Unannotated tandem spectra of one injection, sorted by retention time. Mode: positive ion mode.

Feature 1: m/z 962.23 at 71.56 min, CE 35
890.65	999
739.59	747
925.57	484
581.74	462
847.08	436
551.33	425
499.11	421
915.88	354
391.23	233
480.01	171
535.53	170
715.31	107

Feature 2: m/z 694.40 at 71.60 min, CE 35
497.34	999
633.67	856
676.34	815
353.18	738
675.63	678
535.12	561
659.42	535
641.37	458
461.56	432
450.42	400
672.87	385
523.18	377
514.48	371
359.50	363
619.37	342
663.35	331
652.42	319
636.68	304
547.89	302
521.46	298
515.17	243
648.52	231
553.17	220
505.41	208
422.79	207
634.56	196
605.57	132
230.26	130
285.08	124
631.33	124
267.04	123
269.21	111
551.38	111
261.12	111
336.94	100
664.59	100

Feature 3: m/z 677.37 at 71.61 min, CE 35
659.11	999
633.19	894
660.23	583
433.33	520
631.04	375
641.05	350
657.80	329
329.31	298
633.80	293
442.90	291
514.29	278
619.42	275
427.37	274
279.37	258
600.52	254
533.00	254
589.22	253
616.62	239
471.52	225
438.63	218
583.30	197
563.29	195
595.05	183
588.48	168
557.59	163
489.62	143
579.35	133
573.20	133
296.91	129
309.15	128
321.07	128
434.09	123
499.42	108
295.14	104
515.52	103
575.15	100

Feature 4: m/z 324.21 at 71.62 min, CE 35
268.14	999
212.11	30

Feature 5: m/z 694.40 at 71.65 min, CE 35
353.32	999
335.29	824
676.62	706
497.17	675
685.91	533
677.46	525
663.63	462
659.34	448
655.35	443
679.94	413
604.99	407
596.26	378
634.59	295
528.43	233
240.73	214
606.21	209
289.14	197
410.54	178
557.17	174
576.48	167
581.57	163
647.98	159
350.27	147
502.71	146
309.17	143
325.31	142
537.97	131
621.49	131
574.51	124
531.20	115
514.98	115
522.89	114
523.73	107
675.02	97
295.18	93
543.08	88

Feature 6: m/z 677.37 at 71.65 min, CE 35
659.31	999
631.22	305
619.18	256
641.62	189
648.96	177
364.95	176
555.34	162
520.11	156
310.99	137
459.83	120
585.39	110
599.34	108
303.56	107
660.02	106
484.91	106
529.31	101
545.32	97
537.32	95
345.05	93
627.41	90
417.26	87
618.07	85
323.18	83
446.46	79
589.38	78
261.02	77
327.62	73
591.00	69
593.63	69
519.41	64
367.37	61
495.72	55
433.34	53
405.38	53
355.15	49
382.98	48

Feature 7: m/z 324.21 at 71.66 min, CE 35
268.13	999
212.11	40

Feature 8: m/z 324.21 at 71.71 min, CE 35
268.15	999
212.10	35

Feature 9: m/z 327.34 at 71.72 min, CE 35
310.29	999
309.20	282
249.25	25

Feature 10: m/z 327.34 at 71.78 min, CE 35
310.32	999
309.20	269
249.25	24

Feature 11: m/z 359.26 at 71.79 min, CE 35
341.25	999
277.81	422
277.17	166
323.33	92
314.95	65
298.52	61
251.23	60
324.34	55
278.63	55
134.77	49
265.32	48
212.96	46
182.56	43
349.87	40
201.50	35
286.90	34
219.29	32
317.63	32
271.12	29
120.96	27
260.79	26
231.17	26
313.38	25
283.10	24
284.40	24
303.00	24
293.03	24
311.15	23
261.83	23
285.46	22
304.86	22
245.12	22
331.43	21
253.30	21

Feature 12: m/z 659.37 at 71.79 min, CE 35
632.28	999
443.38	484
479.33	405
335.44	387
461.33	288
557.83	174
303.15	169
377.36	153
369.27	148
485.25	132
317.21	121
431.23	118
469.13	118
347.17	108
327.13	107
497.65	103
331.34	102
614.27	93
622.27	92
333.31	87
385.52	87
641.12	86
312.85	84
538.86	84
323.30	83
604.54	81
415.09	78
267.10	68
425.37	67
291.12	66
387.55	62
351.30	61
559.42	61
581.37	58
363.26	56
595.39	55

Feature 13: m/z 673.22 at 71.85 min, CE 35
654.57	999
541.24	579
542.07	399
357.42	310
323.20	236
345.32	229
623.84	224
656.04	211
515.43	210
493.24	199
500.43	199
329.18	197
455.27	184
292.99	183
457.18	157
427.31	141
339.34	139
278.43	136
626.86	130
450.73	127
612.47	125
629.28	124
425.12	124
597.70	110
528.19	107
379.34	102
664.09	94
557.59	91
613.71	90
435.07	88
456.01	84
509.28	81
447.20	78
514.51	73
418.99	71
277.12	70

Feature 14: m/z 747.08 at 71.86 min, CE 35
710.24	999
224.25	807
364.21	538
337.33	534
692.66	479
632.82	448
383.22	437
672.43	424
419.34	402
513.45	389
523.25	363
625.34	361
579.65	327
366.19	289
391.25	275
729.74	274
701.21	270
627.36	255
572.40	245
700.53	240
384.28	228
425.48	213
314.32	179
325.12	171
525.17	167
682.39	166
568.19	166
588.74	160
503.27	159
720.08	142
267.38	141
658.69	126
437.39	118
649.43	112
372.08	105
584.59	105

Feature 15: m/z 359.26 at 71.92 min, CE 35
341.28	999
340.64	144
323.33	125
277.44	107
313.17	102
251.24	98
298.92	74
271.17	58
321.03	40
196.95	38
177.17	36
228.16	36
218.11	36
239.26	34
317.85	31
329.05	30
246.63	29
314.42	29
122.97	28
315.37	28
207.01	25
351.04	25
171.23	23
309.45	22
243.32	22
342.33	21

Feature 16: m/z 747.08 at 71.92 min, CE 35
539.54	999
711.23	832
728.26	721
589.36	662
345.29	288
655.23	254
502.04	246
643.53	246
700.32	198
485.58	192
673.66	188
481.43	179
647.65	174
716.66	173
727.57	154
584.63	132
312.33	130
671.76	112
577.29	112
631.24	100
661.14	100
545.16	94
501.02	93
495.43	88
474.40	82
599.11	82
619.50	64
713.92	64
300.10	64

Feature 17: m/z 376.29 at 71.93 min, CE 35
358.25	999
359.20	811
341.39	543
285.47	229
340.58	224
317.12	161
313.04	157
295.21	156
184.06	129
124.98	129
327.20	118
155.01	104
366.78	101
247.26	96
300.99	88
367.67	84
360.57	83
347.92	78
345.11	78
334.36	78
308.87	76
236.17	76
330.12	71
376.06	65
250.36	64
168.94	62
122.91	61
333.26	59
220.14	58
311.96	57
287.47	57
191.02	55
277.05	52
332.20	51
209.18	51
342.51	47

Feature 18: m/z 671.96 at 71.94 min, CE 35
509.54	999
653.18	712
635.93	515
409.18	509
625.59	455
589.96	440
540.38	411
341.17	365
424.55	330
421.68	322
580.00	286
502.76	281
435.21	262
532.00	251
609.29	245
537.95	229
639.37	228
449.07	220
327.33	206
479.64	191
653.95	180
608.21	180
423.29	176
636.82	174
622.71	172
497.20	166
626.22	166
539.11	161
627.14	160
599.36	156
584.53	146
575.47	128
337.35	128
498.92	122
662.67	118
553.09	113

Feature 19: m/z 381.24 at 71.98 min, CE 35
363.28	999
364.33	47
372.07	46
323.19	44
307.23	37
335.11	37
293.04	36
337.02	32
354.14	28
345.08	28
286.14	23
321.21	22
295.51	22
251.19	21
208.98	20

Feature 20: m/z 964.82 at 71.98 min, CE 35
933.33	999
880.94	563
765.64	251
643.32	168

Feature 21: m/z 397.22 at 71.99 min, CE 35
379.18	999
337.28	91
351.03	75
368.08	69
380.34	66
339.11	59
209.08	58
311.26	56
341.33	43
271.23	40
237.21	40
253.09	38
123.05	36
282.96	36
361.14	35
293.29	35
165.05	34
210.87	34
235.11	33
269.19	31
136.94	31
325.13	30
323.11	30
279.26	29
378.03	28
396.93	27
212.86	26
162.64	26
326.03	25
179.11	24
295.16	23
309.24	22
227.05	22
300.03	21
224.96	21
235.96	21

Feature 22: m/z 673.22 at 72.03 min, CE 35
655.24	999
636.77	525
627.06	397
462.93	225
371.26	222
495.65	218
427.14	209
433.17	203
571.53	196
575.48	193
654.62	191
512.07	182
389.68	177
613.88	177
375.33	176
391.63	167
372.38	158
509.70	154
400.51	150
601.28	149
349.15	133
499.07	132
237.17	129
582.90	122
443.11	119
477.46	113
376.85	110
543.55	98
309.36	97
585.26	96
656.28	95
351.39	94
482.22	90
353.32	85
483.53	81
473.18	78

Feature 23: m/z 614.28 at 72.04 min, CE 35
596.19	999
567.78	557
584.37	340
597.05	328
572.29	308
583.48	259
578.52	255
474.18	246
554.90	242
380.57	236
396.66	236
425.10	225
585.98	223
295.11	219
592.21	204
237.13	171
506.73	161
577.58	161
491.64	149
308.10	145
403.51	144
432.41	144
473.50	129
346.32	128
428.22	128
550.37	116
316.18	113
522.53	112
553.17	111
320.39	102
493.98	102
240.07	99
353.27	88
579.30	88
394.54	85
423.20	82

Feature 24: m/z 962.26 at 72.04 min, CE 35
941.67	999
606.95	983
830.70	668
949.98	570
939.32	449
537.32	390
959.43	361
680.41	212
609.26	153

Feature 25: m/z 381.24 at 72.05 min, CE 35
363.25	999
364.43	75
293.24	64
323.14	60
345.23	40
267.19	34
372.83	28
335.11	28
321.25	27
325.03	25
193.04	23
360.93	23
239.22	22
295.22	22
308.82	22
253.06	21
307.32	20

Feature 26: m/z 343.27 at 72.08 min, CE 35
325.23	999
307.29	48

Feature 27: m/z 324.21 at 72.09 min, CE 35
268.13	999
212.01	39

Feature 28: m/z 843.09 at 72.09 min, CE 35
582.80	999
673.36	944
824.31	929
799.38	790
379.69	723
372.36	710
578.30	629
669.24	561
556.56	495
652.29	492
757.04	466
627.04	362
561.15	335
785.50	332
468.00	329
394.31	294
662.29	280
438.08	261
815.63	260
825.24	257
481.10	225
740.73	222
365.26	213
670.10	190
764.73	189
579.29	155
421.51	120
459.55	120

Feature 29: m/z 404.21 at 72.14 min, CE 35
387.14	999
386.53	356
355.19	212
341.29	152
337.26	85
373.28	52
359.12	45
280.98	44
369.41	40
368.79	33
270.12	26
330.32	24
329.66	21

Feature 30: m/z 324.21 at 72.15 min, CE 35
268.13	999
212.04	34

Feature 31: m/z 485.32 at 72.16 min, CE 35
467.31	999
311.41	119
381.10	102
313.05	98
470.49	97
411.05	97
449.12	94
341.14	93
439.33	81
255.10	76
294.94	71
421.00	71
265.49	65
485.46	65
423.70	59
271.01	58
397.24	58
309.07	57
441.34	57
253.22	56
292.07	51
453.23	51
155.90	44
443.98	42
213.02	41
159.32	39
207.08	39
379.41	35
419.20	35
325.28	35
405.64	35
201.01	34
177.01	32
364.05	32
367.10	30
193.10	30

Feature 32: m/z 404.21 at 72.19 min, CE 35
387.02	999
355.23	75
341.24	54

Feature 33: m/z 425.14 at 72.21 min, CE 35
407.32	999
304.33	659
406.33	649
365.22	440
293.26	284
379.40	205
305.31	196
367.34	192
284.90	163
402.21	141
351.32	110
368.41	102
277.21	89
311.13	88
269.07	84
191.13	82
388.61	81
416.69	77
223.26	75
291.59	74
394.27	72
346.49	71
212.79	69
197.11	67
309.28	66
376.44	61
333.09	61
360.23	60
350.24	54
187.14	54
325.33	52
252.97	52
162.97	51
295.29	49
175.03	49
146.87	48

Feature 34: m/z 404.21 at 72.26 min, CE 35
387.10	999
355.27	25
369.16	21

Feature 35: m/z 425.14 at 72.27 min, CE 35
407.33	999
365.23	522
406.16	477
304.36	239
366.79	219
310.81	203
388.45	187
305.48	144
307.08	144
223.11	131
313.44	125
371.28	121
389.40	118
383.19	115
337.31	113
192.92	112
379.52	109
236.95	97
157.12	92
251.38	92
316.84	90
279.51	83
323.02	83
265.39	81
239.95	80
293.22	80
267.12	78
264.26	76
363.21	76
424.93	74
161.14	72
238.25	71
361.07	58
347.51	56
380.31	55
321.31	54

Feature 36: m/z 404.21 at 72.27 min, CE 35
388.06	999
387.00	104
370.28	39
338.37	29
361.42	21

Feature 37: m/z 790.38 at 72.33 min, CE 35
709.06	999
753.53	818
739.97	783
744.04	763
239.39	618
691.89	571
731.37	446
748.09	336
676.53	250
657.09	238
403.95	207
357.27	200
385.34	189
348.35	180
386.98	146
296.18	145
603.69	119
606.74	103
746.15	92

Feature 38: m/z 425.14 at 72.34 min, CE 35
407.20	999
406.07	434
389.28	226
365.40	188
367.40	138
304.49	132
353.48	123
311.25	121
379.94	119
305.21	101
241.14	101
295.29	93
382.29	79
263.08	76
264.99	76
327.51	72
335.18	67
285.29	66
308.47	65
293.17	64
149.10	60
369.50	59
357.33	58
320.18	57
238.04	56
209.03	56
244.93	53
309.40	49
253.31	49
307.24	46
337.01	43
336.27	41
334.20	40
364.09	40
178.90	40
171.21	40

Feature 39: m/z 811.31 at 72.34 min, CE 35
425.29	999
564.71	961
419.67	904
792.29	764
774.96	750
744.42	715
323.20	685
766.87	653
618.85	629
359.22	584
305.83	574
637.56	518
701.16	392
769.22	376
579.68	338
793.95	338
652.87	322
756.43	281
271.15	260
775.59	200
539.32	147
691.11	130
298.29	116

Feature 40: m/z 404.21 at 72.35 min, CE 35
387.97	999

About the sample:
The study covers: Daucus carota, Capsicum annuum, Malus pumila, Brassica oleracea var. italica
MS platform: LTQ-FT (Thermo Fisher Scientific)
Sample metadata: organism: Fragaria x ananassa; isolate: KDRI2022_SE62_KP015; tissue: fruit
Project: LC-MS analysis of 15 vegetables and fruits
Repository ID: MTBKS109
